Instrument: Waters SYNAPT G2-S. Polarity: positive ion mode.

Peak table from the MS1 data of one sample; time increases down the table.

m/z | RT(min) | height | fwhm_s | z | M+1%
664.511 | 10.01 | 3.8e2 | 28 | - | -
717.601 | 10.01 | 3.8e2 | 32 | - | -
323.058 | 10.03 | 3.9e3 | 37 | - | -
908.789 | 10.03 | 2.4e3 | 9 | - | -
719.523 | 10.03 | 1.3e3 | 12 | - | -
705.504 | 10.03 | 8.1e2 | 19 | - | -
733.540 | 10.03 | 7.6e2 | 28 | - | -
704.553 | 10.03 | 7.4e2 | 6 | 1 | 44
550.415 | 10.03 | 7.2e2 | 18 | - | -
488.394 | 10.03 | 6.2e2 | 10 | - | -
553.638 | 10.03 | 6.2e2 | 20 | - | -
698.541 | 10.03 | 6.0e2 | 4 | - | -
440.970 | 10.03 | 6.0e2 | 10 | - | -
654.605 | 10.03 | 4.8e2 | 11 | - | -
664.457 | 10.03 | 4.4e2 | 11 | - | -
654.515 | 10.05 | 9.5e2 | 5 | - | -
682.513 | 10.05 | 6.4e2 | 12 | - | -
500.908 | 10.05 | 5.5e2 | 24 | - | -
717.565 | 10.05 | 5.4e2 | 22 | - | -
309.281 | 10.05 | 4.7e2 | 9 | - | -
758.221 | 10.06 | 1.8e3 | 26 | - | -
703.550 | 10.06 | 7.9e2 | 25 | 1 | 69
550.342 | 10.06 | 7.2e2 | 19 | - | -
747.553 | 10.06 | 6.3e2 | 16 | - | -
752.558 | 10.06 | 5.9e2 | 9 | - | -
489.293 | 10.06 | 5.8e2 | 10 | - | -
731.519 | 10.06 | 5.3e2 | 9 | - | -
545.462 | 10.06 | 4.5e2 | 19 | - | -
250.178 | 10.06 | 4.0e2 | 46 | - | -
473.399 | 10.08 | 4.2e3 | 6 | 1 | 30
511.354 | 10.08 | 2.6e3 | 6 | 1 | 35
621.374 | 10.08 | 1.3e3 | 4 | 1 | 32
311.294 | 10.08 | 1.1e3 | 8 | - | -
760.220 | 10.08 | 9.7e2 | 21 | - | -
605.400 | 10.08 | 8.8e2 | 7 | - | -
601.434 | 10.08 | 8.6e2 | 38 | - | -
490.425 | 10.08 | 8.0e2 | 7 | 1 | 48
345.040 | 10.08 | 7.4e2 | 36 | - | -
720.528 | 10.08 | 6.2e2 | 18 | - | -
280.096 | 10.08 | 5.5e2 | 67 | - | -
207.102 | 10.08 | 4.1e2 | 6 | - | -
420.041 | 10.10 | 1.2e3 | 36 | - | -
964.765 | 10.10 | 6.3e2 | 19 | 1 | 69
361.014 | 10.10 | 4.0e2 | 30 | - | -
440.971 | 10.11 | 6.7e2 | 20 | - | -
435.197 | 10.11 | 4.0e2 | 21 | - | -
684.202 | 10.13 | 3.5e3 | 13 | - | -
427.282 | 10.13 | 5.9e2 | 17 | - | -
813.603 | 10.13 | 5.1e2 | 28 | - | -
446.978 | 10.13 | 4.7e2 | 19 | - | -
443.253 | 10.13 | 4.6e2 | 8 | - | -
355.070 | 10.13 | 4.2e2 | 13 | - | -
685.202 | 10.15 | 2.5e3 | 12 | - | -
686.200 | 10.15 | 1.8e3 | 13 | 1 | 51
493.349 | 10.15 | 1.1e3 | 17 | - | -
340.085 | 10.17 | 7.7e2 | 29 | - | -
173.078 | 10.17 | 5.1e2 | 60 | - | -
733.584 | 10.17 | 4.7e2 | 7 | - | -
730.565 | 10.17 | 4.2e2 | 18 | - | -
338.342 | 10.18 | 6.2e3 | 4 | - | -
279.093 | 10.18 | 2.2e3 | 277 | - | -
914.757 | 10.18 | 8.9e2 | 10 | - | -
484.934 | 10.18 | 8.2e2 | 28 | - | -
439.425 | 10.18 | 7.1e2 | 10 | - | -
1136.860 | 10.18 | 5.9e2 | 4 | - | -
577.446 | 10.20 | 3.1e3 | 8 | 2 | 69
732.511 | 10.20 | 8.7e2 | 30 | - | -
703.538 | 10.20 | 5.9e2 | 10 | - | -
703.489 | 10.20 | 4.0e2 | 15 | - | -
367.022 | 10.22 | 8.5e2 | 38 | - | -
324.062 | 10.22 | 7.8e2 | 34 | - | -
411.344 | 10.22 | 6.1e2 | 5 | - | -
672.503 | 10.22 | 5.9e2 | 6 | - | -
568.935 | 10.22 | 5.0e2 | 11 | - | -
747.535 | 10.25 | 1.8e3 | 7 | 1 | 41
445.264 | 10.25 | 1.0e3 | 77 | - | -
382.996 | 10.25 | 8.6e2 | 41 | - | -
361.366 | 10.25 | 7.6e2 | 69 | - | -
469.328 | 10.25 | 7.1e2 | 70 | - | -
462.952 | 10.25 | 6.6e2 | 29 | - | -
395.167 | 10.25 | 6.5e2 | 33 | - | -
717.509 | 10.25 | 6.0e2 | 15 | - | -
820.647 | 10.25 | 4.9e2 | 35 | - | -
724.610 | 10.25 | 4.6e2 | 9 | - | -
414.430 | 10.25 | 4.4e2 | 11 | - | -
781.579 | 10.25 | 4.3e2 | 8 | - | -
473.301 | 10.25 | 4.1e2 | 8 | - | -
725.519 | 10.26 | 2.8e3 | 7 | 1 | 42
745.539 | 10.26 | 7.3e2 | 20 | - | -
731.579 | 10.26 | 5.8e2 | 39 | - | -
483.220 | 10.26 | 5.8e2 | 79 | - | -
619.419 | 10.26 | 4.1e2 | 7 | - | -
696.580 | 10.26 | 4.0e2 | 13 | - | -
703.504 | 10.28 | 3.1e3 | 4 | - | -
688.489 | 10.28 | 1.1e3 | 10 | - | -
782.598 | 10.28 | 7.8e2 | 24 | - | -
312.325 | 10.28 | 6.1e2 | 6 | - | -
635.391 | 10.28 | 5.0e2 | 8 | - | -
712.609 | 10.28 | 4.5e2 | 6 | - | -
356.287 | 10.28 | 3.9e2 | 28 | - | -
734.579 | 10.28 | 3.9e2 | 61 | - | -
788.579 | 10.28 | 3.9e2 | 6 | - | -
681.494 | 10.30 | 4.6e3 | 4 | 2 | 79
556.405 | 10.30 | 1.2e3 | 36 | - | -
583.404 | 10.30 | 6.5e2 | 25 | - | -
550.422 | 10.30 | 4.2e2 | 6 | - | -
659.481 | 10.31 | 6.6e3 | 4 | 2 | 65
459.267 | 10.31 | 6.2e2 | 9 | - | -
637.467 | 10.33 | 7.1e3 | 4 | 2 | 75
420.344 | 10.33 | 1.6e3 | 5 | 1 | 31
459.272 | 10.33 | 1.5e3 | 14 | 1 | 22
860.607 | 10.33 | 1.1e3 | 11 | 1 | 33
682.509 | 10.33 | 1.1e3 | 5 | - | -
425.324 | 10.33 | 5.7e2 | 19 | - | -
621.369 | 10.33 | 4.3e2 | 6 | 1 | 52
615.454 | 10.35 | 7.1e3 | 5 | 2 | 67
442.301 | 10.35 | 4.2e3 | 18 | - | -
859.604 | 10.35 | 1.8e3 | 12 | 1 | 66
507.367 | 10.35 | 6.1e2 | 5 | - | -
523.339 | 10.35 | 5.8e2 | 10 | - | -
607.439 | 10.35 | 5.6e2 | 4 | - | -
832.240 | 10.35 | 3.9e2 | 42 | - | -
686.556 | 10.37 | 4.3e2 | 34 | - | -
716.533 | 10.37 | 4.3e2 | 4 | - | -
635.492 | 10.37 | 4.2e2 | 12 | - | -
334.338 | 10.37 | 3.8e2 | 36 | - | -
746.541 | 10.37 | 3.8e2 | 14 | - | -
593.441 | 10.38 | 7.1e3 | 4 | 2 | 68
584.927 | 10.38 | 8.9e2 | 4 | - | -
504.437 | 10.38 | 4.3e2 | 8 | - | -
599.412 | 10.38 | 3.9e2 | 25 | - | -
649.409 | 10.40 | 6.5e2 | 6 | - | -
443.303 | 10.40 | 6.4e2 | 23 | - | -
761.590 | 10.40 | 3.9e2 | 9 | - | -
540.902 | 10.42 | 1.6e3 | 4 | 2 | 60
705.539 | 10.42 | 6.0e2 | 5 | - | -
701.531 | 10.42 | 5.9e2 | 21 | - | -
603.518 | 10.42 | 4.7e2 | 8 | - | -
597.952 | 10.42 | 4.4e2 | 9 | 2 | 99
875.575 | 10.42 | 4.4e2 | 11 | - | -
527.401 | 10.43 | 5.7e3 | 4 | 2 | 50
606.468 | 10.43 | 3.1e3 | 9 | 2 | 80
518.889 | 10.43 | 2.5e3 | 4 | - | -
859.610 | 10.43 | 1.5e3 | 7 | - | -
1037.778 | 10.43 | 5.0e2 | 4 | - | -
460.273 | 10.43 | 4.5e2 | 19 | - | -
702.531 | 10.43 | 4.4e2 | 9 | - | -
577.435 | 10.43 | 4.3e2 | 11 | 1 | 56
827.615 | 10.43 | 4.0e2 | 12 | - | -
497.377 | 10.45 | 1.6e3 | 5 | - | -
419.315 | 10.45 | 1.3e3 | 15 | 1 | 36
275.164 | 10.45 | 7.0e2 | 17 | - | -
1046.752 | 10.45 | 6.1e2 | 7 | 1 | 94
734.535 | 10.45 | 5.9e2 | 21 | - | -
747.568 | 10.45 | 5.1e2 | 7 | - | -
1194.900 | 10.45 | 4.3e2 | 6 | - | -
505.390 | 10.47 | 2.5e3 | 6 | - | -
1002.732 | 10.47 | 1.4e3 | 7 | 1 | 56
587.546 | 10.47 | 7.8e2 | 11 | 1 | 44
621.353 | 10.47 | 4.2e2 | 21 | - | -
948.717 | 10.49 | 2.2e3 | 4 | - | -
958.703 | 10.51 | 3.1e3 | 9 | 1 | 62
904.692 | 10.51 | 2.2e3 | 5 | - | -
793.588 | 10.51 | 9.2e2 | 13 | - | -
621.361 | 10.51 | 8.4e2 | 60 | - | -
565.565 | 10.51 | 8.1e2 | 12 | - | -
603.526 | 10.51 | 5.1e2 | 10 | - | -
864.677 | 10.51 | 4.9e2 | 20 | - | -
291.141 | 10.51 | 4.7e2 | 42 | - | -
539.358 | 10.51 | 4.6e2 | 10 | - | -
605.385 | 10.51 | 4.4e2 | 11 | - | -
230.140 | 10.51 | 4.1e2 | 32 | - | -
714.585 | 10.51 | 3.9e2 | 25 | - | -
860.667 | 10.53 | 3.0e3 | 7 | - | -
447.404 | 10.53 | 1.0e3 | 4 | - | -
914.676 | 10.55 | 5.6e3 | 9 | 1 | 51
816.640 | 10.55 | 3.7e3 | 4 | 1 | 46
719.529 | 10.55 | 5.5e2 | 9 | - | -
872.651 | 10.55 | 5.0e2 | 5 | - | -
759.586 | 10.55 | 4.7e2 | 12 | - | -
932.732 | 10.55 | 4.1e2 | 9 | - | -
626.659 | 10.55 | 3.8e2 | 6 | - | -
610.184 | 10.57 | 5.8e3 | 9 | 1 | 55
772.614 | 10.57 | 2.4e3 | 5 | 1 | 56
747.553 | 10.57 | 7.8e2 | 27 | 1 | 69
935.608 | 10.57 | 6.6e2 | 9 | 1 | 73
355.070 | 10.57 | 5.9e2 | 9 | - | -
638.483 | 10.57 | 5.9e2 | 63 | - | -
734.542 | 10.57 | 4.2e2 | 19 | - | -
381.110 | 10.57 | 3.8e2 | 13 | - | -
814.591 | 10.58 | 5.0e2 | 43 | - | -
703.550 | 10.58 | 4.8e2 | 12 | - | -
194.118 | 10.58 | 3.9e2 | 28 | - | -
728.588 | 10.60 | 3.3e3 | 3 | 1 | 38
930.723 | 10.60 | 2.0e3 | 76 | - | -
891.582 | 10.62 | 1.4e3 | 7 | 1 | 53
831.573 | 10.62 | 5.9e2 | 12 | - | -
640.535 | 10.63 | 2.5e3 | 3 | - | -
847.555 | 10.63 | 2.2e3 | 8 | 1 | 51
538.358 | 10.63 | 1.1e3 | 56 | - | -
